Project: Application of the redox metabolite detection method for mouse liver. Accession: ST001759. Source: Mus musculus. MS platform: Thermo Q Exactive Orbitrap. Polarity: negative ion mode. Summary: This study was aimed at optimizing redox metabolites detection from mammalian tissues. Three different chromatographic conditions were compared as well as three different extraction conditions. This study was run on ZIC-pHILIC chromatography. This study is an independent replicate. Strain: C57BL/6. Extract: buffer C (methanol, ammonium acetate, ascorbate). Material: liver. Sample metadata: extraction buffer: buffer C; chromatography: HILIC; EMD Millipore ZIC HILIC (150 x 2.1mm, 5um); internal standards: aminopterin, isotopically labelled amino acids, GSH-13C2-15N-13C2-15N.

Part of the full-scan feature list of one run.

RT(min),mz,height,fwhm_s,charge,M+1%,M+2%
3.63,125.061,2.3e4,32,-,-,-
3.63,159.103,2.1e4,29,-,-,-
3.63,283.082,2.1e4,17,-,-,-
3.63,133.066,2.0e4,12,-,-,-
3.66,95.980,1.7e5,147,-,-,-
3.66,105.936,6.9e4,183,-,-,-
3.66,394.966,4.8e4,6,-,-,-
3.66,103.040,4.0e4,9,-,-,-
3.66,411.124,3.0e4,21,-,-,-
3.66,97.030,2.5e4,24,-,-,-
3.66,123.020,2.3e4,12,-,-,-
3.68,222.044,3.8e4,14,-,-,-
3.68,93.019,3.5e4,20,-,-,-
3.68,100.040,2.8e4,23,-,-,-
3.68,445.603,2.8e4,6,-,-,-
3.71,279.996,3.7e4,17,-,-,-
3.71,109.041,2.6e4,95,-,-,-
3.71,125.097,2.5e4,45,-,-,-
3.71,229.119,2.4e4,9,-,-,-
3.71,134.865,2.4e4,17,-,-,-
3.71,116.072,2.2e4,12,-,-,-
3.71,183.139,2.1e4,17,-,-,-
3.71,162.093,2.1e4,17,-,-,-
3.73,96.977,1.1e5,162,-,-,-
3.73,283.256,2.9e4,24,-,-,-
3.73,262.153,2.4e4,26,-,-,-
3.73,219.081,2.3e4,8,-,-,-
3.73,157.051,2.1e4,8,-,-,-
3.76,728.156,5.0e4,33,-,-,-
3.76,232.925,4.7e4,5,-,-,-
3.76,195.906,3.0e4,14,-,-,-
3.76,179.056,2.8e4,35,-,-,-
3.76,112.040,2.5e4,47,-,-,-
3.76,211.134,2.2e4,9,-,-,-
3.76,221.155,2.1e4,6,-,-,-
3.76,336.138,2.1e4,6,-,-,-
3.78,342.567,4.1e4,27,-,-,-
3.78,255.089,1.1e5,18,1,14,-
3.78,258.921,4.8e4,102,-,-,-
3.78,145.014,4.7e4,36,-,-,-
3.78,204.067,4.5e4,17,-,-,-
3.78,364.075,3.0e4,9,-,-,-
3.78,265.163,2.2e4,4,-,-,-
3.78,127.004,2.0e4,21,-,-,-
3.80,252.088,3.1e4,20,-,-,-
3.81,212.002,1.5e5,18,-,-,-
3.81,136.040,4.3e4,50,-,-,-
3.81,274.093,3.1e4,10,-,-,-
3.81,166.023,2.9e4,72,-,-,-
3.81,165.997,2.2e4,47,-,-,-
3.81,257.981,2.2e4,9,-,-,-
3.81,140.035,2.1e4,21,-,-,-
3.83,111.009,1.2e5,92,-,-,-
3.83,144.976,3.2e4,41,-,-,-
3.83,272.883,3.0e4,5,-,-,-
3.83,199.134,2.8e4,24,-,-,-
3.86,230.140,2.9e4,11,-,-,-
3.86,167.038,2.2e4,18,-,-,-
3.88,154.947,7.1e4,86,-,-,-
3.88,107.934,4.7e4,71,-,-,-
3.88,221.182,2.8e4,17,-,-,-
3.88,125.036,2.5e4,6,-,-,-
3.88,233.041,2.3e4,12,-,-,-
3.88,130.087,2.2e4,47,-,-,-
3.91,363.573,7.1e4,36,-,-,-
3.91,93.019,3.3e4,14,-,-,-
3.91,222.077,3.1e4,20,-,-,-
3.91,125.900,3.0e4,18,-,-,-
3.91,162.023,2.9e4,17,-,-,-
3.91,268.236,2.8e4,12,-,-,-
3.91,116.035,2.4e4,36,-,-,-
3.91,173.958,2.1e4,51,-,-,-
3.93,187.109,6.7e4,35,-,-,-
3.93,114.020,2.5e4,47,-,-,-
3.93,125.061,2.4e4,15,-,-,-
3.93,197.155,2.3e4,51,-,-,-
3.93,220.029,2.2e4,5,-,-,-
3.93,197.958,2.2e4,36,-,-,-
3.93,199.134,2.2e4,36,-,-,-
3.93,222.915,2.0e4,9,-,-,-
3.96,96.977,1.1e5,11,-,-,-
3.96,96.970,2.5e4,23,-,-,-
3.98,114.936,7.1e4,8,-,-,-
3.98,141.056,2.8e4,17,-,-,-
3.98,236.005,2.6e4,20,-,-,-
3.98,767.548,2.5e4,8,-,-,-
3.98,465.305,2.0e4,53,-,-,-
4.01,188.093,1.5e5,30,-,-,-
4.01,111.020,9.7e4,21,-,-,-
4.01,191.108,2.9e4,102,-,-,-
4.01,152.035,2.8e4,41,-,-,-
4.01,251.165,2.1e4,14,-,-,-
4.03,113.061,3.8e4,195,-,-,-
4.03,174.077,3.2e4,21,-,-,-
4.03,103.004,2.2e4,11,-,-,-
4.03,255.032,2.2e4,4,-,-,-
4.06,159.066,3.3e4,102,-,-,-
4.06,201.113,2.8e4,54,-,-,-
4.06,146.908,2.6e4,15,-,-,-
4.08,134.865,2.1e4,33,-,-,-
4.08,221.155,2.1e4,9,-,-,-
4.10,258.146,3.8e4,35,-,-,-
4.11,140.978,8.6e4,114,-,-,-
4.11,132.868,4.4e4,71,-,-,-
4.11,208.029,3.2e4,23,-,-,-
4.11,72.970,3.1e4,35,-,-,-
4.11,151.077,2.7e4,119,-,-,-
4.11,233.191,2.4e4,11,-,-,-
4.11,157.051,2.3e4,12,-,-,-
4.13,96.977,1.1e5,18,-,-,-
4.13,276.932,3.3e4,18,-,-,-
4.13,153.992,2.5e4,66,-,-,-
4.13,158.082,2.1e4,20,-,-,-
4.13,738.512,2.1e4,15,-,-,-
4.13,213.150,2.1e4,6,-,-,-
4.13,77.970,2.1e4,9,-,-,-
4.16,217.119,7.2e4,39,-,-,-
4.16,138.942,3.5e4,47,-,-,-
4.16,173.082,3.2e4,131,-,-,-
4.16,93.019,3.2e4,15,-,-,-
4.16,288.072,2.8e4,18,-,-,-
4.16,112.040,2.7e4,57,-,-,-
4.16,129.031,2.5e4,26,-,-,-
4.16,243.099,2.3e4,23,-,-,-
4.16,266.089,2.2e4,15,-,-,-
4.16,341.115,2.1e4,15,-,-,-
4.16,822.582,2.1e4,9,-,-,-
4.18,125.900,2.4e4,8,-,-,-
4.18,132.929,2.1e4,18,-,-,-
4.18,227.129,2.1e4,40,-,-,-
4.18,173.118,2.0e4,6,-,-,-
4.21,249.063,9.9e4,17,-,-,-
4.21,215.104,9.8e4,23,-,-,-
4.21,310.878,3.5e4,5,-,-,-
4.21,153.092,3.0e4,95,-,-,-
4.21,192.023,3.0e4,11,-,-,-
4.21,394.965,2.8e4,3,-,-,-
4.21,297.280,2.3e4,9,-,-,-
4.21,224.056,2.3e4,20,-,-,-
4.23,114.936,8.6e4,8,-,-,-
4.23,244.906,5.4e4,90,-,-,-
4.23,294.135,3.0e4,63,-,-,-
4.23,125.097,2.7e4,26,-,-,-
4.23,240.085,2.3e4,17,-,-,-
4.23,235.134,2.3e4,24,-,-,-
4.26,132.013,2.7e4,20,-,-,-
4.26,165.997,2.4e4,18,-,-,-
4.26,334.896,2.4e4,11,-,-,-
4.28,189.004,6.9e4,20,-,-,-
4.28,219.107,6.4e4,23,-,-,-
4.28,145.087,2.2e4,14,-,-,-
4.28,395.390,2.1e4,17,-,-,-
4.31,161.009,7.3e4,53,-,-,-
4.31,110.976,5.7e4,20,-,-,-
4.31,210.986,3.1e4,18,-,-,-
4.31,141.019,2.5e4,59,-,-,-
4.31,126.092,2.0e4,14,-,-,-
4.33,163.113,4.2e4,170,-,-,-
4.33,125.900,3.8e4,18,-,-,-
4.33,252.073,3.0e4,32,-,-,-
4.33,152.035,2.2e4,11,-,-,-
4.33,292.192,2.2e4,6,-,-,-
4.33,153.992,2.0e4,32,-,-,-
4.36,211.134,2.8e4,47,-,-,-
4.38,298.914,4.3e4,63,-,-,-
4.38,280.903,2.7e4,11,-,-,-
4.38,341.196,2.1e4,15,-,-,-
4.38,116.035,2.0e4,14,-,-,-
4.41,114.936,6.8e4,5,-,-,-
4.43,157.051,2.6e4,30,-,-,-
4.43,360.888,2.2e4,33,-,-,-
4.46,93.019,4.2e4,11,-,-,-
4.46,198.035,2.8e4,36,-,-,-
4.46,194.940,2.8e4,14,-,-,-
4.46,294.904,2.8e4,42,-,-,-
4.46,120.996,2.7e4,23,-,-,-
4.46,117.929,2.4e4,8,-,-,-
4.48,175.025,9.5e4,24,-,-,-
4.48,204.913,8.9e4,114,-,-,-
4.48,394.965,2.7e4,4,-,-,-
4.51,114.936,6.3e4,6,-,-,-
4.51,320.896,4.2e4,79,-,-,-
4.51,220.936,4.2e4,11,-,-,-
4.51,236.005,4.1e4,5,-,-,-
4.51,97.030,2.5e4,14,-,-,-
4.51,94.984,2.2e4,11,-,-,-
4.51,130.993,2.1e4,35,-,-,-
4.54,137.036,1.1e5,32,-,-,-
4.54,253.145,2.3e4,14,-,-,-
4.54,225.150,2.1e4,9,-,-,-
4.54,159.103,2.1e4,29,-,-,-
4.56,287.041,5.0e4,20,-,-,-
4.56,156.943,2.9e4,29,-,-,-
4.56,213.015,2.8e4,54,-,-,-
4.56,243.051,2.7e4,11,-,-,-
4.56,870.591,2.2e4,12,-,-,-
4.56,187.061,2.2e4,24,-,-,-
4.56,162.093,2.1e4,12,-,-,-
4.59,130.051,9.4e4,27,-,-,-
4.59,228.932,9.3e4,96,-,-,-
